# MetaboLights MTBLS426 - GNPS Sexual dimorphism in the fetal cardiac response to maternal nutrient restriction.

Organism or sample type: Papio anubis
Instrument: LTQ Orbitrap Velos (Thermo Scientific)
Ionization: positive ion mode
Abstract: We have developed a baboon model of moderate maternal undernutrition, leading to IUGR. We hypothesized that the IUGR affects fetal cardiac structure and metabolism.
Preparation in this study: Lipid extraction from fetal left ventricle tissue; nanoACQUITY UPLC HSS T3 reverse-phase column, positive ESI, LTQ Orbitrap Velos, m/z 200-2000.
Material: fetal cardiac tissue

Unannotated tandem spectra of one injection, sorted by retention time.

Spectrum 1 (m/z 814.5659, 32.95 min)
**VS over 60%** 673.6371, 796.6927
**S 25 to 60%** 655.6281
**M 5 to 25%** 184.0392, 341.3963, 629.7089, 714.6981, 735.5840, 771.7072, 778.6907, 780.7282
**W up to 5%** 310.3620, 464.5087, 517.5869, 591.6437, 637.6490, 674.5727, 737.6223, 753.7515, 755.7051, 770.6592, 782.5857, 797.7650

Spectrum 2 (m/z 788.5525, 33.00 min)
**VS over 60%** 183.9996
**S 25 to 60%** 603.6346, 770.6736
**M 5 to 25%** 185.0288, 364.3853, 647.5652, 729.6847, 754.7175, 756.6346
**W up to 5%** 407.2594, 503.5124, 532.5103, 616.5828, 690.8657, 752.6588, 771.6262

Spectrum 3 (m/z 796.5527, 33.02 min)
**VS over 60%** 183.9748, 655.6139, 778.5923
**S 25 to 60%** 737.5628
**M 5 to 25%** 530.4256, 613.6639, 637.6716, 736.7429, 738.7049, 753.6564, 760.6791, 764.7135, 779.7064
**W up to 5%** 314.9309, 361.3370, 389.3555, 390.2747, 405.2648, 407.4252, 511.3318, 528.3965, 529.4871, 534.4467, 556.3932, 611.6302, 635.6346, 656.5059, 672.6457, 694.5037, 696.6390, 698.7353, 719.4384, 724.8732, 744.7933, 765.6266, 780.7557

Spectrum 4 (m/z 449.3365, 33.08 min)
**VS over 60%** 431.4430
**S 25 to 60%** 389.3008, 432.4842, 440.8559
**M 5 to 25%** 86.0759, 128.9771, 142.1405, 149.0993, 163.1071, 165.0049, 221.1712, 268.1914, 311.3516, 323.3684, 351.2728, 352.3368, 365.2003, 375.2995, 379.1904, 391.4789, 393.2893, 406.1324, 413.4600, 417.0294, 419.4359, 422.4646, 433.1469
**W up to 5%** 141.1188, 184.1116, 227.2608, 277.2142, 288.1898, 291.3560, 334.0364, 359.3373, 404.3038

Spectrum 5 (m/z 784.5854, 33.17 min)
**VS over 60%** 183.9991
**S 25 to 60%** 725.6356
**M 5 to 25%** 599.6938, 601.6877, 643.6877, 724.7629, 748.7523, 752.6823, 766.6572, 767.6821
**W up to 5%** 364.4007, 389.3366, 393.4199, 394.4289, 407.3101, 502.4113, 518.5093, 600.6743, 625.8367, 642.9706, 666.7265, 684.4770, 686.7236, 687.7498, 697.4793, 699.3288, 720.7206, 723.3314, 726.7232, 734.6844

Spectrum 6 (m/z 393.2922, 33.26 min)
**VS over 60%** 148.9922, 280.2017, 281.1915, 375.4261
**S 25 to 60%** 150.0240, 150.9832, 155.0793
**M 5 to 25%** 109.1505, 113.0716, 167.0516, 168.0786, 168.9912, 221.0673, 239.2220, 261.1699, 262.1973, 263.1593, 265.1781, 279.1819, 287.1944, 291.1931, 311.2777, 333.2071, 337.3858, 351.3289, 357.1060, 365.3466, 376.3238, 384.3011
**W up to 5%** 115.0751, 165.1900, 235.2186, 304.9514, 315.2604, 347.7150, 361.2837

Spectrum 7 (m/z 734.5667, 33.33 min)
**VS over 60%** 183.9535
**M 5 to 25%** 494.3757, 634.5392, 636.7260, 706.6721, 716.6049, 717.4861
**W up to 5%** 345.2335, 396.3939, 470.3337, 476.3089, 478.5348, 562.5630, 593.6801, 628.7104, 654.8539, 691.6880

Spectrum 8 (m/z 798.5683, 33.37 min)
**VS over 60%** 780.6639
**M 5 to 25%** 184.0450, 392.4269, 407.3599, 657.6122, 762.6231
**W up to 5%** 389.3006, 558.5269, 613.5803, 639.6422, 739.5725, 766.7631

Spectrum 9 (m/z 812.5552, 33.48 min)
**VS over 60%** 627.6654, 794.7510
**S 25 to 60%** 184.0951, 671.6166, 753.6359
**M 5 to 25%** 207.8800, 364.2783, 572.4479, 605.6112, 629.6386, 653.7137, 714.7173, 715.6898, 725.7003, 751.9794, 752.8613, 754.7066, 768.6675, 769.6412, 776.6727, 780.6600, 794.0728, 795.7152
**W up to 5%** 331.2907, 341.2108, 359.2540, 392.3993, 449.4144, 466.3105, 468.3040, 511.1381, 541.5720, 664.5406, 682.6934, 689.5799, 762.7180

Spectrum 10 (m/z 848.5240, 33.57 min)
**VS over 60%** 830.6137
**S 25 to 60%** 341.3317, 392.3304
**M 5 to 25%** 184.0457, 307.2411, 439.5167, 457.3749, 477.5090, 493.5843, 509.9531, 562.5045, 580.4948, 586.5331, 663.7534, 678.5966, 688.6565, 689.7729, 707.6395, 761.7409, 780.7746, 789.7366, 798.7153, 812.7581, 816.6368
**W up to 5%** 224.1187, 480.1671, 482.4835, 596.3866, 610.4418, 616.6673, 622.5297, 658.5880, 676.6793, 804.6766, 805.8318, 814.4220

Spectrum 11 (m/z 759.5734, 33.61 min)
**VS over 60%** 183.9823
**M 5 to 25%** 184.9801, 618.5831, 635.6209, 741.6746, 742.6688
**W up to 5%** 280.8960, 494.3959, 519.3499, 543.5503, 574.6621, 605.7135, 606.6204, 632.8047, 633.6631, 636.5695, 680.5267, 697.5544, 714.6388, 716.4871, 743.5087, 750.0308

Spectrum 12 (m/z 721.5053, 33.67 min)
**VS over 60%** 184.1050, 597.7489, 623.7173, 663.6017, 703.7350
**S 25 to 60%** 437.3252, 601.5373
**M 5 to 25%** 299.3626, 329.3605, 356.1090, 378.3263, 382.4050, 399.3290, 419.9373, 435.4518, 461.5294, 543.6161, 549.4251, 575.6238, 576.3839, 580.6414, 582.7796, 589.6404, 606.7037, 642.4027, 647.8422, 650.3368, 655.6417, 661.6185, 665.6045, 672.1898, 675.9357, 689.7151, 701.4478, 704.5277, 710.1224

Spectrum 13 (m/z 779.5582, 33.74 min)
**VS over 60%** 721.6759, 761.6315
**S 25 to 60%** 184.0455, 638.6810, 655.7612, 681.6803, 720.6587, 762.6361
**M 5 to 25%** 340.3494, 341.2902, 364.3350, 416.2695, 438.2631, 439.2960, 512.3462, 513.3707, 514.3977, 597.7284, 620.7626, 639.7114, 654.6138, 656.8013, 660.9812, 662.8328, 679.3283, 682.8073, 699.8138, 701.1117, 705.5609, 719.5950, 726.3660, 736.5499, 737.5457, 744.8215, 745.4258, 751.6051

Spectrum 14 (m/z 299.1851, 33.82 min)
**VS over 60%** 217.1074, 299.1853
**S 25 to 60%** 151.0241, 235.1179
**M 5 to 25%** 135.0291, 153.0396, 167.0190, 169.0346, 233.1024
**W up to 5%** 185.0295, 251.1130

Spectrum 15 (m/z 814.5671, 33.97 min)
**VS over 60%** 673.6160, 796.6218
**S 25 to 60%** 183.9988
**M 5 to 25%** 390.3453, 628.5728, 629.6505, 655.6029, 674.5900, 755.6220, 778.7092, 780.6335
**W up to 5%** 310.3751, 341.2775, 573.5865, 670.4833, 696.5803, 714.4211, 735.5496, 770.7469, 771.5515, 782.7368, 797.5850

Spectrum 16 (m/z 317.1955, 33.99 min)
**VS over 60%** 299.1651
**S 25 to 60%** 304.9387
**M 5 to 25%** 81.0877, 118.0335, 123.1594, 131.0425, 133.1714, 160.9544, 167.1809, 177.1699, 189.1837, 205.1545, 241.1905, 244.0966, 257.1443, 258.2001, 259.1755, 268.2782, 275.0903, 277.0346, 281.2272, 285.2954, 288.2844, 289.3056, 299.9029
**W up to 5%** 259.8625, 272.9240

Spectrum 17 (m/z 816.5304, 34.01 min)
**VS over 60%** 798.7130
**S 25 to 60%** 184.0312, 675.6822
**M 5 to 25%** 517.5868, 631.7845, 639.7371, 657.7019, 666.4176, 676.5634, 716.6328, 757.7343, 780.7440, 782.7772, 799.8088
**W up to 5%** 185.0966, 307.2888, 392.4299, 407.3386, 425.3045, 467.5507, 530.4910, 548.4615, 618.3903, 625.2186, 629.9763, 630.7399, 642.5596, 659.2061, 688.4800, 723.3049, 737.6994, 750.8140, 755.2823, 758.6357, 767.9067, 784.7052

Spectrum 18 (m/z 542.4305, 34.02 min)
**VS over 60%** 341.3240, 342.3269
**S 25 to 60%** 123.1167, 340.3210, 542.4314
**M 5 to 25%** 124.1201, 283.2625, 284.2663, 285.2696
**W up to 5%** 102.0912, 300.2905, 301.2918, 302.2950, 366.3378, 367.3394, 368.3426

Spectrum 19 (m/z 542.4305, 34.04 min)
**VS over 60%** 341.3969, 342.3891
**S 25 to 60%** 340.3777
**M 5 to 25%** 487.4401, 525.4793
**W up to 5%** 123.0973, 284.3014, 301.3381, 507.5211, 524.5466

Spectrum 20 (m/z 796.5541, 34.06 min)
**VS over 60%** 184.0028, 655.6447, 778.6597
**S 25 to 60%** 737.6073
**M 5 to 25%** 528.3325, 611.5553, 736.8821, 762.5307, 764.7256, 779.8197
**W up to 5%** 315.1953, 361.3803, 364.4250, 373.2444, 390.3632, 392.0255, 440.4193, 480.5189, 518.4579, 522.4941, 601.2261, 613.6249, 618.6702, 637.6698, 640.5724, 656.6187, 696.6175, 699.6537, 703.5683, 738.5956, 742.6475, 746.7244, 752.8311, 753.6556, 760.6704, 763.7935

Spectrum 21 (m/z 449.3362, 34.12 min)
**VS over 60%** 431.5155
**M 5 to 25%** 151.1516, 154.9761, 177.1322, 290.3338, 301.2630, 337.2982, 359.3812, 360.4270, 367.4382, 371.3980, 389.4002, 390.2327, 391.3935, 393.3364, 403.1916, 405.3211, 407.4290, 421.1510, 430.2493, 432.4998, 433.3712
**W up to 5%** 96.9895, 136.0681, 141.0587, 162.1328, 277.1863, 326.2834, 350.3069, 364.1722, 377.3975, 387.0583, 392.4315, 406.4666, 409.1206, 417.3519

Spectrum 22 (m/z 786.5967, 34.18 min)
**VS over 60%** 601.6021
**S 25 to 60%** 184.0007
**M 5 to 25%** 645.6760, 768.6928
**W up to 5%** 602.2392, 727.7170

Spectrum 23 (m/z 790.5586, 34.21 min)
**VS over 60%** 605.6270
**M 5 to 25%** 183.9819, 649.5981, 772.6337
**W up to 5%** 650.6017, 731.6135, 756.5873, 758.6091, 773.5739

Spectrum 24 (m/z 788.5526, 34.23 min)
**VS over 60%** 184.0570, 603.6749
**S 25 to 60%** 770.6921
**M 5 to 25%** 185.0553, 364.3661, 601.7818, 602.8074, 647.7204, 729.7209, 756.6149
**W up to 5%** 187.1061, 257.2523, 548.5182, 558.6395, 576.7255, 598.6815, 604.4759, 605.6943, 738.5606, 745.6121, 752.6144, 754.5993, 771.7219, 778.5726

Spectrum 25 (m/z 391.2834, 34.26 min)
**VS over 60%** 148.9756, 279.1656
**S 25 to 60%** 113.0943, 167.0074
**M 5 to 25%** 71.0726, 261.1380
**W up to 5%** 373.4233

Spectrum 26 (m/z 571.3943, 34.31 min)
**VS over 60%** 511.1927, 553.3251, 554.5803
**S 25 to 60%** 440.1538, 536.2390, 553.9631, 563.5490
**M 5 to 25%** 265.2619, 284.2953, 304.1554, 325.6707, 341.3687, 345.2716, 363.3658, 365.9020, 371.3389, 372.3909, 375.0379, 387.2459, 397.7210, 428.9883, 436.6947, 441.3107, 467.4716, 468.2495, 470.6513, 471.7128, 473.3668, 481.4765, 487.2104, 489.2856, 495.3698, 511.9325, 513.5740, 515.3695, 567.6654

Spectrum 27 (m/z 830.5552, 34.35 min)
**VS over 60%** 184.0170, 670.6810, 684.7339, 812.7713
**S 25 to 60%** 657.6082, 658.6707, 689.6650, 771.7253, 787.6860, 798.7825
**M 5 to 25%** 390.3688, 392.4382, 439.2459, 472.3593, 476.3157, 490.3063, 501.4031, 517.6599, 563.6245, 589.6199, 590.5048, 645.7762, 647.6822, 671.7426, 672.5964, 686.6577, 707.7975, 712.6151, 713.7273, 729.3770, 742.5322, 762.8260, 770.7857, 780.7703, 794.6468, 812.1603

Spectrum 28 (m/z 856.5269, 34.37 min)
**VS over 60%** 838.6727
**S 25 to 60%** 697.7891, 715.6534
**M 5 to 25%** 425.4962, 482.5438, 519.4791, 548.5477, 665.8497, 671.6613, 679.6686, 681.7994, 708.6566, 726.6459, 738.7237, 748.6677, 769.6943, 777.6046, 788.6535, 795.7567, 796.5658, 797.6833, 804.7659, 806.6430, 813.7505, 820.6878, 822.0946, 822.7968, 824.6451, 839.7482
**W up to 5%** 184.1402, 503.5256, 600.6037, 654.6497, 684.6207, 712.9333, 780.6970

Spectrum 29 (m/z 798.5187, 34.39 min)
**VS over 60%** 184.0733
**M 5 to 25%** 185.0769, 294.3155, 315.1961, 389.2326, 392.2925, 407.2429
**W up to 5%** 129.0546, 171.0657, 199.1120, 217.1222, 289.1801, 297.1850, 333.2057, 657.5095

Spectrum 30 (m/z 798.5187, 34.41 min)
**VS over 60%** 780.6090
**S 25 to 60%** 392.2961, 407.2760
**M 5 to 25%** 183.9746, 389.2515, 657.5923, 762.6111
**W up to 5%** 294.3239, 315.2572, 466.4872, 530.3658, 639.5534, 680.5511, 739.5568, 755.7056, 781.4874
